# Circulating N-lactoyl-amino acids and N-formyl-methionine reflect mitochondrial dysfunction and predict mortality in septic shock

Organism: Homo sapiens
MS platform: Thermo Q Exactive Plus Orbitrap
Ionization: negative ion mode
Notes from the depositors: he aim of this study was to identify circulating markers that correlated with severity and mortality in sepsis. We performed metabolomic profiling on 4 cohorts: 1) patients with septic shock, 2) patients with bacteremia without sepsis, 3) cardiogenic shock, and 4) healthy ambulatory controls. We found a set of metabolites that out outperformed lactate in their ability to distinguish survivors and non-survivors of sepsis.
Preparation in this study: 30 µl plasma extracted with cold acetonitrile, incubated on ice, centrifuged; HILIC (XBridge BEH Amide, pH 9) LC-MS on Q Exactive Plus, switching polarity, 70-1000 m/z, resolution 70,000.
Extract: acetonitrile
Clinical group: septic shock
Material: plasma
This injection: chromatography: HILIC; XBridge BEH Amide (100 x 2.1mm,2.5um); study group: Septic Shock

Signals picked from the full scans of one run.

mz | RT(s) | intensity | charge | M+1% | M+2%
142.975 | 327 | 2.8e6 | 1 | 7 | 8
156.996 | 327 | 2.3e6 | 1 | 5 | 12
158.970 | 328 | 2.5e6 | 1 | 4 | 9
294.903 | 328 | 1.6e6 | 1 | 6 | 22
392.880 | 328 | 1.2e6 | - | - | -
156.991 | 329 | 3.8e8 | 1 | 5 | 8
352.945 | 329 | 3.7e7 | 1 | 9 | 21
254.968 | 329 | 2.0e7 | 1 | 7 | 15
450.922 | 329 | 1.7e7 | 1 | 10 | 28
548.899 | 329 | 5.7e6 | 1 | 14 | 34
310.934 | 329 | 5.0e6 | 1 | 8 | 22
408.911 | 329 | 3.6e6 | 1 | 9 | 33
646.876 | 329 | 2.3e6 | 1 | 13 | 43
91.050 | 329 | 2.0e6 | - | - | -
506.888 | 329 | 1.6e6 | 1 | 11 | 38
686.811 | 329 | 9.7e5 | 1 | 25 | 49
212.957 | 330 | 1.2e6 | - | - | -
335.929 | 330 | 1.1e6 | 1 | 8 | 20
88.041 | 331 | 2.4e7 | 1 | 5 | 8
130.051 | 331 | 1.5e6 | - | - | -
91.051 | 332 | 9.8e7 | - | - | -
189.027 | 332 | 7.1e7 | 1 | 2 | 8
186.017 | 332 | 2.8e7 | 1 | 5 | 7
221.064 | 332 | 2.6e7 | - | - | -
218.054 | 332 | 2.1e7 | 1 | 3 | 6
384.981 | 332 | 6.9e6 | 1 | 6 | 19
215.044 | 332 | 4.1e6 | 1 | 6 | 12
287.004 | 332 | 3.4e6 | - | - | -
482.958 | 332 | 3.4e6 | 1 | 7 | 29
381.971 | 332 | 2.4e6 | 1 | 8 | 22
223.062 | 332 | 2.1e6 | - | - | -
479.948 | 332 | 1.5e6 | 1 | 10 | 21
417.018 | 332 | 1.4e6 | - | - | -
580.935 | 332 | 1.3e6 | 1 | 12 | 41
283.994 | 332 | 1.3e6 | - | - | -
414.008 | 332 | 1.2e6 | - | - | -
172.012 | 332 | 1.1e6 | - | - | -
514.995 | 332 | 1.1e6 | - | - | -
173.053 | 332 | 1.0e6 | - | - | -
88.041 | 334 | 3.6e7 | 1 | 4 | 6
139.975 | 335 | 5.3e6 | - | - | -
231.058 | 335 | 1.9e6 | - | - | -
228.039 | 335 | 1.8e6 | - | - | -
91.059 | 335 | 1.8e6 | - | - | -
130.062 | 335 | 1.6e6 | - | - | -
83.025 | 335 | 1.2e6 | 1 | 6 | -
119.017 | 335 | 1.2e6 | - | - | -
114.980 | 336 | 3.4e6 | 1 | 2 | -
137.996 | 337 | 1.7e6 | - | - | -
201.124 | 337 | 1.4e6 | - | - | -
165.040 | 338 | 1.3e7 | 1 | 5 | 1
103.040 | 338 | 1.1e6 | - | - | -
129.019 | 338 | 9.6e5 | - | - | -
195.051 | 339 | 6.6e6 | 1 | 6 | -
229.175 | 339 | 5.6e6 | 1 | 8 | -
135.030 | 339 | 4.5e6 | 1 | 4 | 1
92.035 | 339 | 2.4e6 | - | - | -
152.120 | 339 | 2.2e6 | - | - | -
216.028 | 339 | 1.4e6 | 1 | 9 | 7
118.051 | 341 | 4.4e7 | 1 | 4 | 1
220.119 | 341 | 2.9e6 | 1 | 11 | -
145.014 | 341 | 2.2e6 | - | - | -
304.134 | 341 | 1.8e6 | - | - | -
191.020 | 341 | 1.6e6 | - | - | -
101.025 | 341 | 1.5e6 | - | - | -
146.082 | 341 | 1.4e6 | - | - | -
315.041 | 342 | 1.9e6 | 1 | 10 | -
200.054 | 343 | 9.4e6 | 1 | 7 | -
173.053 | 343 | 3.0e6 | - | - | -
238.994 | 343 | 2.5e6 | - | - | -
127.051 | 343 | 1.9e6 | - | - | -
360.989 | 343 | 1.4e6 | - | - | -
170.043 | 343 | 1.1e6 | - | - | -
278.986 | 343 | 9.9e5 | - | - | -
99.007 | 344 | 1.0e7 | - | - | -
320.997 | 344 | 9.6e6 | 1 | 9 | 7
403.000 | 344 | 8.3e6 | 1 | 12 | -
485.003 | 344 | 5.6e6 | - | - | -
141.010 | 344 | 5.6e6 | - | - | -
649.009 | 344 | 2.5e6 | - | - | -
141.007 | 344 | 1.6e6 | - | - | -
731.012 | 344 | 1.3e6 | 1 | 18 | -
282.057 | 344 | 1.2e6 | - | - | -
209.054 | 344 | 1.0e6 | - | - | -
127.001 | 345 | 5.7e6 | - | - | -
76.031 | 345 | 3.8e6 | - | - | -
404.043 | 345 | 3.4e6 | - | - | -
74.025 | 345 | 2.2e6 | - | - | -
141.074 | 345 | 2.1e6 | - | - | -
125.005 | 345 | 1.3e6 | - | - | -
141.037 | 345 | 1.1e6 | - | - | -
158.034 | 346 | 9.5e6 | - | - | -
156.028 | 346 | 6.2e6 | 1 | 8 | -
322.040 | 346 | 3.4e6 | - | - | -
320.033 | 346 | 2.1e6 | - | - | -
486.046 | 346 | 2.1e6 | - | - | -
140.962 | 346 | 2.0e6 | - | - | -
240.037 | 346 | 1.9e6 | - | - | -
291.007 | 346 | 1.9e6 | - | - | -
402.037 | 346 | 1.8e6 | - | - | -
141.026 | 346 | 1.7e6 | - | - | -
484.040 | 346 | 1.4e6 | - | - | -
305.038 | 346 | 1.3e6 | - | - | -
238.031 | 346 | 1.3e6 | - | - | -
568.050 | 346 | 1.3e6 | - | - | -
82.003 | 346 | 1.2e6 | - | - | -
141.029 | 346 | 1.1e6 | - | - | -
650.053 | 346 | 1.0e6 | - | - | -
141.042 | 346 | 9.4e5 | - | - | -
141.017 | 349 | 9.6e8 | - | - | -
305.023 | 349 | 2.3e8 | 1 | 9 | -
388.029 | 349 | 1.7e7 | 1 | 23 | -
99.007 | 349 | 9.3e6 | - | - | -
143.021 | 349 | 8.3e6 | - | - | -
553.037 | 349 | 1.6e6 | - | - | -
387.052 | 349 | 1.2e6 | - | - | -
223.020 | 350 | 1.7e8 | 1 | 7 | -
633.035 | 350 | 2.3e7 | 1 | 17 | 5
715.038 | 350 | 1.2e7 | - | - | -
470.032 | 350 | 1.1e7 | 1 | 24 | -
797.041 | 350 | 4.2e6 | 1 | 20 | -
985.008 | 350 | 1.2e6 | 1 | 27 | -
387.000 | 350 | 1.2e6 | - | - | -
455.013 | 350 | 9.5e5 | - | - | -
141.073 | 351 | 2.5e6 | - | - | -
141.008 | 351 | 1.7e6 | - | - | -
141.028 | 351 | 1.0e6 | - | - | -
145.062 | 354 | 3.3e7 | 1 | 6 | -
227.065 | 354 | 2.9e7 | 1 | 8 | -
309.068 | 354 | 9.2e6 | 1 | 11 | -
391.071 | 354 | 6.8e6 | 1 | 11 | -
473.074 | 354 | 4.3e6 | 1 | 21 | -
555.077 | 354 | 2.6e6 | 1 | 21 | -
637.080 | 354 | 1.7e6 | 1 | 21 | -
167.044 | 354 | 1.6e6 | - | - | -
249.047 | 354 | 1.6e6 | - | - | -
127.051 | 354 | 1.5e6 | - | - | -
719.083 | 354 | 9.7e5 | - | - | -
141.012 | 357 | 6.2e6 | - | - | -
154.062 | 357 | 2.8e6 | - | - | -
236.065 | 358 | 1.6e6 | - | - | -
189.048 | 359 | 8.1e6 | - | - | -
107.045 | 359 | 5.0e6 | - | - | -
186.038 | 359 | 3.0e6 | 1 | 6 | -
353.054 | 359 | 1.8e6 | - | - | -
104.035 | 359 | 1.6e6 | - | - | -
435.057 | 359 | 9.4e5 | - | - | -
271.052 | 360 | 1.7e6 | - | - | -
213.049 | 360 | 1.6e6 | - | - | -
131.046 | 361 | 1.4e6 | - | - | -
141.072 | 362 | 2.1e6 | - | - | -
140.960 | 364 | 1.8e6 | - | - | -
122.022 | 365 | 1.9e6 | - | - | -
146.046 | 366 | 2.2e6 | - | - | -
174.088 | 366 | 1.4e6 | - | - | -
256.091 | 366 | 1.3e6 | - | - | -
250.031 | 366 | 1.3e6 | - | - | -
131.083 | 366 | 1.1e6 | - | - | -
168.028 | 366 | 1.0e6 | - | - | -
264.016 | 368 | 9.4e5 | - | - | -
99.007 | 369 | 1.5e7 | - | - | -
140.962 | 369 | 1.7e6 | - | - | -
82.003 | 369 | 1.2e6 | - | - | -
614.985 | 369 | 9.5e5 | - | - | -
143.021 | 370 | 8.3e6 | - | - | -
141.012 | 370 | 7.4e6 | - | - | -
141.073 | 370 | 2.3e6 | - | - | -
225.024 | 370 | 2.1e6 | - | - | -
879.044 | 370 | 2.0e6 | - | - | -
591.024 | 370 | 1.8e6 | 1 | 18 | -
305.009 | 370 | 1.6e6 | - | - | -
697.997 | 370 | 1.6e6 | - | - | -
373.010 | 370 | 1.5e6 | - | - | -
140.998 | 370 | 1.4e6 | - | - | -
961.047 | 370 | 1.2e6 | - | - | -
428.022 | 370 | 1.2e6 | 1 | 31 | -
658.000 | 370 | 1.2e6 | 1 | 25 | -
779.999 | 370 | 9.9e5 | - | - | -
288.008 | 372 | 2.8e6 | 1 | 8 | -
141.035 | 372 | 1.4e6 | - | - | -
709.978 | 372 | 1.3e6 | - | - | -
223.010 | 372 | 1.0e6 | - | - | -
142.020 | 373 | 4.2e7 | 1 | 19 | -
124.001 | 373 | 3.5e7 | - | - | -
223.031 | 373 | 1.0e6 | - | - | -
387.026 | 374 | 1.6e8 | - | - | -
469.029 | 374 | 8.2e7 | - | - | -
551.032 | 374 | 4.3e7 | 1 | 17 | -
345.015 | 374 | 1.6e7 | 1 | 9 | 2
574.993 | 374 | 8.8e6 | 1 | 14 | 4
656.996 | 374 | 7.4e6 | - | - | -
141.011 | 374 | 6.6e6 | - | - | -
509.021 | 374 | 6.4e6 | - | - | -
738.999 | 374 | 5.5e6 | 1 | 17 | 4
307.027 | 374 | 4.0e6 | - | - | -
821.002 | 374 | 3.5e6 | 1 | 17 | -
716.041 | 374 | 2.4e6 | - | - | -
903.005 | 374 | 2.3e6 | 1 | 29 | -
206.004 | 374 | 2.3e6 | 1 | 10 | -
615.995 | 374 | 2.2e6 | 1 | 14 | -
